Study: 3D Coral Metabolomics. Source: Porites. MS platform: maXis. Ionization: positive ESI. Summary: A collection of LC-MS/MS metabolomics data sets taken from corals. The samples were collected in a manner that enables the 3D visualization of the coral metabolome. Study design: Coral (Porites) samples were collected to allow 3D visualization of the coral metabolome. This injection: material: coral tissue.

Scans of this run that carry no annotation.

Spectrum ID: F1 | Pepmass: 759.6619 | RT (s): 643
Product m/z,abundance (%)
254.819,27
256.819,42
258.822,31
370.738,22
428.701,26
430.700,26
434.696,45
436.688,26
488.657,39
490.653,100
544.615,21
546.620,30
548.612,46
550.611,36
//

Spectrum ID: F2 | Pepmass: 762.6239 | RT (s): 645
Product m/z,abundance (%)
254.827,24
256.817,44
374.738,23
430.695,46
432.694,41
434.684,26
436.690,28
490.653,87
546.612,57
548.612,27
550.611,100
552.604,29
604.575,36
606.569,26
//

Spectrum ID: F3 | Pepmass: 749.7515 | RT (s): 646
Product m/z,abundance (%)
254.823,38
370.737,32
372.739,70
374.741,80
376.734,24
427.740,25
428.702,62
429.742,24
430.696,100
432.696,59
434.691,28
483.706,29
485.698,34
488.657,79
//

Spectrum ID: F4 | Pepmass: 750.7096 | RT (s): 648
Product m/z,abundance (%)
256.820,32
372.737,40
374.733,52
376.730,20
427.737,33
428.702,25
429.735,20
430.696,100
432.691,86
481.702,20
482.755,21
483.702,23
486.659,47
488.659,22
//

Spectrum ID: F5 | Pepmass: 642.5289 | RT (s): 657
Product m/z,abundance (%)
98.983,9
107.087,12
131.087,10
132.079,10
175.142,11
233.027,14
256.814,10
261.992,12
311.225,11
371.161,10
623.039,10
623.510,16
623.595,11
642.532,100
//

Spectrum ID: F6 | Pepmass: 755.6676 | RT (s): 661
Product m/z,abundance (%)
254.828,22
258.819,29
374.735,21
428.698,33
430.696,50
432.693,91
432.748,21
434.691,46
436.692,20
486.653,25
488.654,100
489.687,20
490.653,61
546.622,17
//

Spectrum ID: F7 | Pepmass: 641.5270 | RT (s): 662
Product m/z,abundance (%)
105.070,12
133.087,13
147.014,14
163.133,15
169.030,12
196.863,15
224.015,15
283.262,12
311.291,23
382.758,12
407.198,13
457.151,17
639.405,12
641.526,100
//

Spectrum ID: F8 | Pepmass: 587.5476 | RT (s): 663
Product m/z,abundance (%)
82.945,13
139.076,11
173.149,24
191.013,12
237.108,11
283.110,13
310.111,12
319.710,12
370.082,11
403.221,11
441.080,16
459.334,12
569.433,14
587.549,100
//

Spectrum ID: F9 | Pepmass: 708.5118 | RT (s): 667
Product m/z,abundance (%)
186.128,9
217.058,10
439.207,12
495.265,27
538.907,9
551.328,71
552.331,37
553.334,15
607.391,100
608.393,59
609.515,12
663.453,88
664.456,58
665.464,24
//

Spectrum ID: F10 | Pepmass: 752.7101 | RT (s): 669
Product m/z,abundance (%)
254.819,40
372.739,29
374.732,39
376.733,22
427.736,17
428.696,57
429.740,22
430.697,75
432.693,100
434.690,42
483.698,22
486.661,34
487.705,25
488.655,75
//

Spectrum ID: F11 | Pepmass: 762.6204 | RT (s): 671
Product m/z,abundance (%)
196.863,23
254.823,40
258.817,28
370.746,27
372.742,27
430.696,53
432.692,44
488.652,38
544.608,25
546.614,60
548.612,100
550.607,72
552.602,32
606.569,25
//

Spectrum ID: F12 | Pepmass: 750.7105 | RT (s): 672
Product m/z,abundance (%)
256.822,32
314.783,19
372.737,66
374.734,48
376.732,20
427.740,38
428.696,36
429.739,39
430.698,100
432.691,77
480.737,33
483.702,37
485.695,22
486.659,34
//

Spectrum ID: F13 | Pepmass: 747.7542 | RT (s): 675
Product m/z,abundance (%)
256.817,33
314.772,24
367.783,26
369.779,24
372.740,71
374.735,46
376.733,28
425.739,59
427.737,41
428.700,32
429.729,26
430.697,100
432.695,40
483.694,36
//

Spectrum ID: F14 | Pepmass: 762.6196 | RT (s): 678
Product m/z,abundance (%)
256.820,30
258.815,23
312.777,25
372.738,69
374.737,31
376.733,26
430.697,44
432.691,26
488.655,37
490.653,38
546.613,25
548.609,100
550.609,32
604.568,25
//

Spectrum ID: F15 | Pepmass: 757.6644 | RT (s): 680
Product m/z,abundance (%)
138.899,13
198.866,15
254.826,16
258.821,15
372.731,14
428.697,17
430.694,16
432.695,18
434.694,29
488.657,60
490.653,100
544.616,24
546.617,49
548.612,13
//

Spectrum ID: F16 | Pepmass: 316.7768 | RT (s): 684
Product m/z,abundance (%)
82.945,59
153.128,61
168.040,55
171.066,45
185.134,52
194.098,53
196.874,53
198.867,45
213.117,95
215.062,45
231.147,46
241.113,50
256.122,100
315.188,95
//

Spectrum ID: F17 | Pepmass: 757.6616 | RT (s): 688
Product m/z,abundance (%)
198.861,15
314.781,15
370.740,19
372.740,21
428.695,19
430.692,32
432.692,46
434.690,32
436.679,18
488.654,71
490.652,100
544.610,22
546.615,34
548.602,21
//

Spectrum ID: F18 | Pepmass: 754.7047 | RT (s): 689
Product m/z,abundance (%)
254.819,22
256.822,22
370.742,16
372.734,17
376.735,26
428.691,16
429.734,19
430.694,73
432.693,93
434.689,40
485.700,26
486.658,34
488.652,100
546.610,22
//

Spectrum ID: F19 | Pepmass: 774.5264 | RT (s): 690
Product m/z,abundance (%)
196.865,29
254.825,45
258.818,39
313.278,43
314.776,28
372.736,39
374.739,39
380.718,34
430.699,100
432.691,45
488.654,30
548.617,28
550.609,44
552.602,27
//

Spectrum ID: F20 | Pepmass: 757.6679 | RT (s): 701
Product m/z,abundance (%)
256.821,20
258.814,13
372.742,15
430.695,23
432.698,19
434.693,17
485.697,18
486.657,13
488.657,49
490.655,100
492.652,41
544.618,19
546.617,46
548.612,14
//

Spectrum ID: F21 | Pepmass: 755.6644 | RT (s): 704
Product m/z,abundance (%)
254.822,38
256.819,40
374.733,44
376.728,27
428.703,29
430.694,81
432.693,78
434.692,45
485.693,30
486.659,64
488.656,99
490.651,100
544.621,26
546.609,57
//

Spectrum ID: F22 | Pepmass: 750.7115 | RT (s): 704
Product m/z,abundance (%)
256.823,24
370.745,26
372.737,43
374.737,52
428.697,46
429.736,31
430.698,77
431.738,23
432.694,100
434.694,25
480.745,26
483.694,36
485.696,29
488.655,31
//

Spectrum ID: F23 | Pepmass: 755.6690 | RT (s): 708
Product m/z,abundance (%)
254.824,31
370.743,23
372.737,31
376.726,31
428.699,19
430.697,29
432.694,76
434.688,52
436.689,15
485.695,18
486.657,58
488.658,100
544.622,19
546.616,19
//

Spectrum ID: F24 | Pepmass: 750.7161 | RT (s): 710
Product m/z,abundance (%)
256.816,19
372.736,40
374.737,31
376.733,31
427.735,21
428.701,41
430.696,100
432.694,88
434.689,25
481.711,17
482.731,20
483.698,35
485.696,20
488.657,38
//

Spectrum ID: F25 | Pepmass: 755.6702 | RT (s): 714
Product m/z,abundance (%)
196.867,18
256.821,22
312.784,17
372.736,33
427.744,18
430.696,35
432.694,79
434.695,42
436.689,32
486.656,51
487.698,19
488.657,100
490.655,76
546.613,26
//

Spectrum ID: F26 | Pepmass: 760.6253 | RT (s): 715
Product m/z,abundance (%)
256.821,75
370.735,27
372.742,40
374.734,33
430.697,46
432.696,33
436.688,25
488.654,60
490.654,96
492.651,100
544.619,33
546.618,68
548.613,63
550.613,52
//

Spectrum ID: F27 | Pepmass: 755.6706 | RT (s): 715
Product m/z,abundance (%)
254.825,24
256.820,40
372.737,32
374.731,26
428.703,31
430.695,80
431.737,32
432.697,65
434.690,39
436.682,26
486.658,30
487.693,24
488.655,100
490.656,69
//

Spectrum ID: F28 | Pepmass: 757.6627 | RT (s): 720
Product m/z,abundance (%)
196.869,42
254.822,74
256.823,46
370.737,71
372.733,47
374.735,34
430.697,51
432.694,92
434.689,82
486.653,46
488.655,100
544.617,45
546.614,79
548.611,44
//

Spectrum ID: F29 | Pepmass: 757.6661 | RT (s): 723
Product m/z,abundance (%)
196.863,19
254.820,19
256.819,29
260.815,22
428.700,24
430.698,37
432.692,43
434.689,40
486.655,21
488.653,90
490.653,100
544.618,23
546.615,66
548.605,40
//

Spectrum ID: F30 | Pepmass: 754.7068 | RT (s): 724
Product m/z,abundance (%)
256.819,50
372.735,37
374.733,20
376.733,28
428.699,38
430.698,46
432.694,100
432.758,21
434.691,52
483.703,30
487.687,23
488.657,93
490.654,55
546.623,28
//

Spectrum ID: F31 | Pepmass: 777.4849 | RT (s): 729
Product m/z,abundance (%)
198.860,38
254.824,40
256.821,40
258.815,25
312.781,27
370.743,27
372.739,50
374.733,100
376.733,26
430.696,62
432.695,31
490.656,57
550.603,25
606.566,26
//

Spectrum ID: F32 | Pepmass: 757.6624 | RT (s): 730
Product m/z,abundance (%)
256.821,27
372.739,21
374.737,22
430.694,42
432.693,53
434.689,17
436.678,20
486.661,24
488.658,60
490.654,100
492.650,44
494.650,18
544.618,27
546.613,45
//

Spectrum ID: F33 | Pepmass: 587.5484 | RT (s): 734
Product m/z,abundance (%)
82.943,14
138.904,20
197.074,13
214.092,14
233.021,22
282.293,16
299.942,15
334.076,14
335.134,13
357.151,16
374.732,13
459.283,13
473.278,15
587.546,100
//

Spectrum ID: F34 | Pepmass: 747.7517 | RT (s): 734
Product m/z,abundance (%)
314.796,26
316.777,25
367.782,25
369.778,26
370.744,26
372.737,100
374.735,42
422.789,28
425.739,82
427.735,68
428.699,44
429.736,27
430.695,80
485.699,24
//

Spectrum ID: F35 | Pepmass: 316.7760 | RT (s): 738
Product m/z,abundance (%)
80.949,70
82.947,36
107.086,30
166.084,29
175.890,35
192.078,29
198.860,44
238.118,30
256.114,100
257.121,30
286.323,31
287.178,28
298.175,31
315.189,33
//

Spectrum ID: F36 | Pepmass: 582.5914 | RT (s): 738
Product m/z,abundance (%)
80.947,14
126.841,17
198.021,14
241.211,13
255.053,13
278.801,16
281.300,21
282.277,100
284.308,13
295.097,16
299.304,19
311.354,18
408.976,16
411.077,16
//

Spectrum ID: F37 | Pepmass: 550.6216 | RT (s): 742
Product m/z,abundance (%)
123.040,10
134.022,8
151.042,9
188.238,8
196.865,8
198.859,30
223.005,10
225.971,10
228.239,9
235.144,8
317.148,8
343.211,8
547.335,8
550.625,100
//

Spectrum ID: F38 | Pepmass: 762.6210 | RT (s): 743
Product m/z,abundance (%)
256.817,45
372.745,22
374.733,41
428.700,33
430.696,44
432.694,65
434.697,23
488.661,38
490.652,44
492.651,28
546.615,58
548.609,100
550.611,34
604.576,36
//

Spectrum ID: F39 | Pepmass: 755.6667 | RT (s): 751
Product m/z,abundance (%)
254.824,32
256.817,57
258.819,25
372.737,36
374.732,30
376.733,31
430.692,39
432.695,81
434.692,37
485.697,36
486.655,59
488.654,100
540.686,26
544.617,29
//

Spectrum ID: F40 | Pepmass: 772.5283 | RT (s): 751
Product m/z,abundance (%)
198.857,33
254.825,64
256.821,79
258.818,55
372.738,65
430.697,86
432.689,100
436.684,34
490.651,55
546.615,38
550.602,32
552.605,38
608.566,45
610.563,37
//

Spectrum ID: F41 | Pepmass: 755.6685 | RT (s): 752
Product m/z,abundance (%)
200.858,34
254.821,23
314.778,33
370.741,25
376.730,25
428.700,29
430.694,73
432.696,82
434.691,83
436.686,55
486.661,27
488.653,100
492.651,67
546.618,24
//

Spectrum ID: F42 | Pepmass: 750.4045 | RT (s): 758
Product m/z,abundance (%)
256.822,29
372.740,34
374.734,51
376.728,24
428.696,44
429.735,20
430.694,73
432.692,61
486.656,29
488.653,21
709.378,100
710.381,37
711.380,39
712.376,28
//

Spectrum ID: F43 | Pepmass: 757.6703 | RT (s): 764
Product m/z,abundance (%)
254.823,46
299.060,32
355.068,37
359.031,53
372.737,32
428.696,38
429.085,34
430.698,47
432.692,68
434.688,52
488.658,63
490.653,100
503.106,36
546.612,33
//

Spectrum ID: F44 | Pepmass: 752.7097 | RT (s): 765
Product m/z,abundance (%)
372.740,52
374.737,35
376.743,59
428.700,47
430.699,70
432.698,100
434.689,44
480.747,26
485.696,35
486.661,60
488.655,73
490.653,33
711.378,31
712.367,32
//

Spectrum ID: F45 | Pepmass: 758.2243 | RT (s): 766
Product m/z,abundance (%)
239.095,32
281.049,32
299.060,100
300.065,37
301.061,51
355.070,32
359.030,61
429.090,38
430.702,32
432.691,50
488.661,62
490.653,64
503.109,40
546.618,34
//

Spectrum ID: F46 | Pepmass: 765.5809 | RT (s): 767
Product m/z,abundance (%)
254.824,84
256.821,100
316.776,37
372.737,50
374.736,63
430.698,48
432.694,76
434.694,50
488.656,49
492.651,58
548.615,41
550.607,82
552.610,41
606.576,47
//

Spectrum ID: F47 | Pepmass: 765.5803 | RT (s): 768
Product m/z,abundance (%)
254.824,47
256.819,61
258.817,41
372.737,43
376.736,43
430.694,52
488.655,35
490.653,81
492.664,37
546.615,38
548.615,100
550.611,64
604.571,36
606.578,49
//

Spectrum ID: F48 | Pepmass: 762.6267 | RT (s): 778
Product m/z,abundance (%)
254.825,37
256.819,49
372.735,33
428.699,30
430.696,64
432.699,28
486.658,47
488.658,66
492.650,35
546.614,77
548.612,42
550.607,100
604.573,51
606.567,28
//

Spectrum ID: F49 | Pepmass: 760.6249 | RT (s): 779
Product m/z,abundance (%)
239.092,20
256.817,49
260.811,16
314.777,17
372.735,19
428.701,39
430.699,26
432.690,45
488.652,68
545.647,24
546.613,35
546.707,19
548.609,100
550.610,39
//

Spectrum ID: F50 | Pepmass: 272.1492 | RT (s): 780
Product m/z,abundance (%)
92.051,13
109.073,15
123.094,15
148.086,100
149.069,12
156.830,14
171.080,13
172.085,25
186.102,13
191.945,14
214.096,14
217.139,15
230.140,74
232.118,13
//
